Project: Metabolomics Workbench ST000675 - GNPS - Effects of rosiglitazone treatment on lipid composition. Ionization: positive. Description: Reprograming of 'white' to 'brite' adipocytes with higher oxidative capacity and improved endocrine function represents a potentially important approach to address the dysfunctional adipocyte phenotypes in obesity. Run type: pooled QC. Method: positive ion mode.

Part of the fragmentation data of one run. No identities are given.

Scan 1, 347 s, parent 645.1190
(109.0989,25), (133.0789,27), (133.0901,27), (177.1142,47), (239.1471,36), (265.2499,48), (309.2776,999), (353.3087,22), (419.2314,48), (545.6806,55), (639.4464,244), (645.1221,539)

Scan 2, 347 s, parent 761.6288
(184.0724,287), (575.5026,31), (576.5072,367), (703.5753,999), (761.6286,166)

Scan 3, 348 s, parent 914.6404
(133.0836,7), (177.1104,12), (239.1443,6), (309.2798,225), (331.1791,5), (353.3047,12), (371.2397,8), (375.2020,5), (441.3558,6), (459.3569,6), (726.5778,10), (897.6186,11), (906.1271,131), (914.6376,999)

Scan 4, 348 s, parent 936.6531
(133.0852,11), (177.1099,5), (283.2631,7), (309.2784,249), (327.2086,7), (353.3136,10), (419.2274,6), (547.4310,6), (883.6967,8), (919.6210,10), (928.1404,124), (928.6307,13), (933.6138,11), (936.6542,999)

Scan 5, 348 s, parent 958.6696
(133.0860,13), (177.1097,6), (309.2785,255), (335.2930,6), (463.2643,7), (564.3643,8), (617.4534,11), (940.6718,6), (941.7889,6), (950.1539,119), (950.6422,6), (958.6685,999)

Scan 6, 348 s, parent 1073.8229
(309.2871,22), (520.4999,37), (706.5543,22), (722.5601,33), (725.5509,44), (1048.5573,13), (1056.7356,40), (1073.8275,999)

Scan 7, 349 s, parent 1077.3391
(478.3362,24), (542.4971,101), (666.4893,173), (667.4742,28), (667.4924,196), (706.5711,29), (725.5358,541), (725.5698,711), (726.5542,999), (804.5450,92)

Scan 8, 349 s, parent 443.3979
(59.0634,541), (67.0569,38), (109.0645,48), (167.0842,45), (217.1912,51), (323.2281,83), (328.2821,84), (369.3355,252), (385.3499,780), (387.3394,91), (415.3739,47), (425.3571,95), (425.3789,72), (443.4041,999)

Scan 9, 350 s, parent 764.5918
(184.0737,169), (577.5196,80), (578.5223,107), (579.5247,540), (623.5049,105), (706.5349,999)

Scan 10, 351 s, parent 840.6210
(184.0742,137), (580.5450,24), (782.5692,999), (805.6152,25), (840.6177,857)

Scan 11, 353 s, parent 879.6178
(283.2624,77), (309.2821,110), (331.1871,18), (520.3307,22), (599.4995,25), (601.5055,50), (602.5131,33), (819.4783,28), (826.6144,18), (861.6238,40), (862.6121,30), (871.0736,18), (871.1028,24), (879.6200,999)

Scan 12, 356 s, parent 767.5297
(577.5204,131), (578.5212,999), (750.5390,90)

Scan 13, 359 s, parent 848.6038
(133.0857,23), (177.1096,13), (265.2562,17), (309.2783,467), (310.2842,13), (331.1703,18), (375.2076,13), (733.5399,21), (733.5664,42), (831.5869,27), (831.6566,14), (840.0840,178), (840.6160,12), (848.6014,999)

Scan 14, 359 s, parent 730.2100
(184.0741,999), (185.0784,52), (309.2796,29), (544.5034,88), (544.5222,33), (571.4662,34), (668.4871,114), (668.5128,80), (695.4547,100), (695.4789,25), (705.5905,332), (727.5768,767)

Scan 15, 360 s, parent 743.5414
(125.0015,58), (184.0741,539), (309.2742,37), (560.4816,62), (571.4601,125), (600.5168,64), (601.5151,115), (602.5096,81), (602.5332,38), (684.4745,143), (695.4494,54), (695.4772,137), (732.5487,999), (733.5552,42)

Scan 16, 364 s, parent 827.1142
(133.0869,40), (177.1125,20), (309.2790,999), (310.2830,211), (331.1758,24), (810.0654,25), (818.0719,97), (818.5746,357)

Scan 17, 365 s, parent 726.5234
(119.0828,496), (135.0813,36), (151.1529,38), (199.1120,29), (309.2809,330), (390.2680,61), (413.3281,146), (547.3892,48), (547.3987,136), (585.4808,25), (681.4531,236), (681.4829,999), (691.5635,108), (718.0270,229)

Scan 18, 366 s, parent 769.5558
(184.0738,111), (283.2632,116), (287.1526,17), (309.2790,130), (331.1842,21), (526.3283,26), (575.4947,18), (597.4905,79), (721.4764,73), (758.5683,524), (759.5713,35), (760.6145,18), (761.0410,157), (769.5550,999)

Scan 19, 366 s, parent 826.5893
(133.0861,15), (177.1104,12), (184.0744,12), (309.2784,403), (310.2869,15), (331.1683,20), (341.3103,14), (627.5424,107), (739.4551,41), (809.5409,12), (818.0729,242), (818.5840,12), (823.9402,12), (826.5845,999)

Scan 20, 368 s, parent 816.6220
(184.0737,136), (627.5355,98), (758.5680,999), (816.6180,201)

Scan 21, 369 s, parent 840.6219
(184.0734,129), (654.5515,53), (655.5554,206), (782.5663,999), (840.6282,163)

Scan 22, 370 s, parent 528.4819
(183.1754,20), (229.1800,58), (257.2117,347), (283.2257,216), (285.2434,233), (311.2575,438), (339.2898,96), (493.4254,999), (511.4353,125)

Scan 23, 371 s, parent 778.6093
(184.0730,469), (478.3253,232), (479.3320,162), (577.5290,111), (592.5337,180), (593.5404,899), (603.5348,227), (605.5513,227), (637.5242,140), (720.5540,999), (725.5704,487), (743.5643,117), (743.5991,172), (760.5815,123)

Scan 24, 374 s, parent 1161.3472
(184.0714,114), (184.0878,43), (309.2756,85), (746.5698,131), (758.5726,916), (780.5359,90), (780.5519,392), (784.5625,236), (784.5854,999), (787.5990,45), (806.5298,46), (806.5753,228), (806.5900,171), (808.5773,91)

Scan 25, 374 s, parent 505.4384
(59.0619,176), (59.0673,139), (59.0759,36), (429.3639,48), (505.4379,999)

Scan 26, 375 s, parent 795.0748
(184.0700,193), (313.2748,79), (505.3535,125), (623.4919,56), (741.5637,91), (747.4906,91), (759.5676,276), (780.5730,62), (781.5472,125), (784.5546,94), (784.5887,999), (785.6107,219), (786.5928,641), (787.5938,219)

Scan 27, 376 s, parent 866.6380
(184.0723,138), (806.5656,23), (808.5803,999), (866.6368,380)

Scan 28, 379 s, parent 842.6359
(184.0734,125), (784.5867,999), (842.6378,274)

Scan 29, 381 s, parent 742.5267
(184.0732,380), (601.5182,999)

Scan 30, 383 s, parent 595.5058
(59.0639,360), (518.4959,33), (595.5087,999)

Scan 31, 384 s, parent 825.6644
(184.0736,124), (601.5191,31), (766.5775,83), (767.5787,999), (790.6347,30), (808.6461,22)

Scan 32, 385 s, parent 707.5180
(59.0635,29), (184.0743,58), (273.2538,16), (309.2794,579), (310.2821,34), (707.5173,999)

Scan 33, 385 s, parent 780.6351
(184.0735,311), (261.2223,220), (465.3663,125), (467.3769,346), (471.3463,188), (489.3571,999), (573.4903,395), (580.5396,213), (597.4655,128), (625.5198,234), (721.4484,220), (727.5888,872), (745.5995,780), (763.6052,497)

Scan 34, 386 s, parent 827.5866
(184.0732,50), (185.0829,16), (309.2755,138), (311.2924,113), (337.3100,17), (511.4001,21), (512.4095,22), (604.5478,17), (628.5266,27), (642.5413,19), (739.5042,16), (769.5959,49), (819.0811,97), (827.5881,999)

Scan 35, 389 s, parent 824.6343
(184.0729,98), (507.3742,45), (509.3823,67), (511.4018,43), (523.3548,39), (525.3816,48), (619.5402,61), (747.5829,40), (766.5752,341), (771.5822,33), (771.6160,34), (789.6195,159), (807.6385,141), (824.6456,999)

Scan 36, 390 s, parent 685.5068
(309.2758,543), (685.5038,999)

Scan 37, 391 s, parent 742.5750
(184.0738,246), (601.5191,666), (742.5672,999)

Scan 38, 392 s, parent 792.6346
(184.0737,718), (605.5503,140), (606.5537,224), (607.5576,999), (651.5319,261), (734.5656,87), (790.0526,21)

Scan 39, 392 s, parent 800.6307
(124.9972,43), (184.0748,711), (185.0689,48), (186.0800,40), (468.3748,38), (492.3668,52), (502.2908,53), (509.3615,40), (526.3828,41), (607.5302,116), (615.5202,44), (741.4717,441), (742.5773,999), (747.5938,80)

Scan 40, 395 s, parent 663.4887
(133.0896,20), (265.2592,24), (309.2798,939), (603.4146,29), (663.4909,999)

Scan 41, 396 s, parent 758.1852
(124.9977,32), (184.0734,999), (185.0811,20), (740.6224,30)

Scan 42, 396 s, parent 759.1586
(124.9987,36), (166.0635,23), (184.0727,999), (185.0755,122), (740.6383,51)

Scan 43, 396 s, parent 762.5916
(125.0004,8), (184.0737,255), (185.0768,102), (186.0781,43), (577.5184,13), (760.1543,10), (762.5901,999)

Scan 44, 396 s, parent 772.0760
(86.1019,22), (124.9994,38), (184.0733,999), (185.0756,138), (577.5175,42), (599.5053,92), (600.5025,31), (723.4939,98), (724.4955,36), (760.5821,461), (761.5919,415), (772.0768,88)

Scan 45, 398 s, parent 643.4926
(309.2791,800), (310.2791,35), (643.4927,999)

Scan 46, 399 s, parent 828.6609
(184.0733,151), (453.3529,75), (477.3444,26), (477.3639,48), (575.5060,66), (643.5623,128), (733.5901,38), (733.6128,25), (741.4657,135), (750.6346,27), (759.6212,36), (769.5852,24), (770.6038,999), (793.6475,22)

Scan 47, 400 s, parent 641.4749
(309.2809,999), (425.7979,32), (632.9557,52), (641.4764,922)

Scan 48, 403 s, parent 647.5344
(59.0629,152), (647.5411,999)

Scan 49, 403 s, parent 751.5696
(203.1797,57), (293.3025,44), (361.2745,888), (362.2777,999), (364.2610,45), (387.2898,86), (388.2932,102), (390.2777,678), (391.2792,627), (484.2825,74), (485.2847,99), (609.5277,68), (610.5278,728), (733.5340,84)

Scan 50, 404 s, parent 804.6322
(184.0716,62), (277.2128,85), (309.2758,49), (491.3879,41), (493.3899,120), (505.3420,76), (531.3651,168), (577.5106,58), (589.4816,44), (605.5516,822), (615.5006,90), (619.5641,999), (744.5848,127), (787.6069,657)

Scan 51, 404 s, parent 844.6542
(184.0735,123), (786.6017,999), (844.6547,184)

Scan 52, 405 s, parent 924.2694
(223.0621,32), (281.0474,74), (297.0814,49), (341.0214,86), (355.0682,292), (371.1017,254), (429.0906,194), (445.1179,143), (503.0912,23), (852.6862,88), (870.7157,26), (870.7602,24), (889.2360,228), (924.2682,999)

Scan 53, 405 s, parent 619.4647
(67.0597,21), (109.1060,26), (309.2784,999), (610.9382,31), (619.4724,606)

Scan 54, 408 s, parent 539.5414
(252.2694,41), (253.2717,51), (264.2694,462), (265.2729,516), (282.2798,53), (283.2833,66), (285.2455,24), (491.5031,34), (503.5012,108), (521.4546,33), (521.5131,999)

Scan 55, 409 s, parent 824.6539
(184.0740,488), (493.3918,779), (507.3708,365), (509.3833,140), (517.3884,382), (533.3810,229), (575.5022,146), (591.4962,178), (601.5147,190), (617.5189,148), (764.4967,999), (765.4873,488), (773.6189,278), (789.6147,137)

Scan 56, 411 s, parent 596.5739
(263.2381,140), (299.2236,631), (325.2374,449), (353.2681,323), (379.2837,999), (381.3039,114), (407.3129,250), (409.3327,206), (435.3496,197), (463.3795,235), (491.4099,259), (519.4391,563), (561.4841,126), (596.5660,273)

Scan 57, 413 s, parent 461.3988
(97.1069,20), (111.1188,31), (139.1431,29), (149.0945,44), (165.0891,124), (177.0882,53), (205.1189,40), (233.1574,32), (387.3633,20), (401.3332,28), (401.3834,21), (429.3755,398), (429.4080,21), (461.3990,999)

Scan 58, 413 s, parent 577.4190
(121.1027,39), (265.2516,47), (299.2573,74), (309.2808,999), (310.2770,95), (335.2568,53), (335.2690,66), (559.4649,127), (568.9406,103)

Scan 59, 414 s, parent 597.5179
(59.0623,246), (297.2110,105), (299.2270,392), (300.2254,309), (309.2829,328), (379.2911,214), (380.2887,279), (382.3087,168), (407.3175,331), (408.3191,570), (410.3353,276), (491.4155,105), (492.4153,999), (520.4465,433)

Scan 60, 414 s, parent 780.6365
(279.2311,27), (465.3517,30), (467.3740,261), (481.3557,39), (491.3758,25), (493.3807,60), (495.4137,25), (507.3719,418), (573.4927,40), (591.4982,213), (603.5338,97), (762.6354,40), (763.6145,266), (780.6276,999)
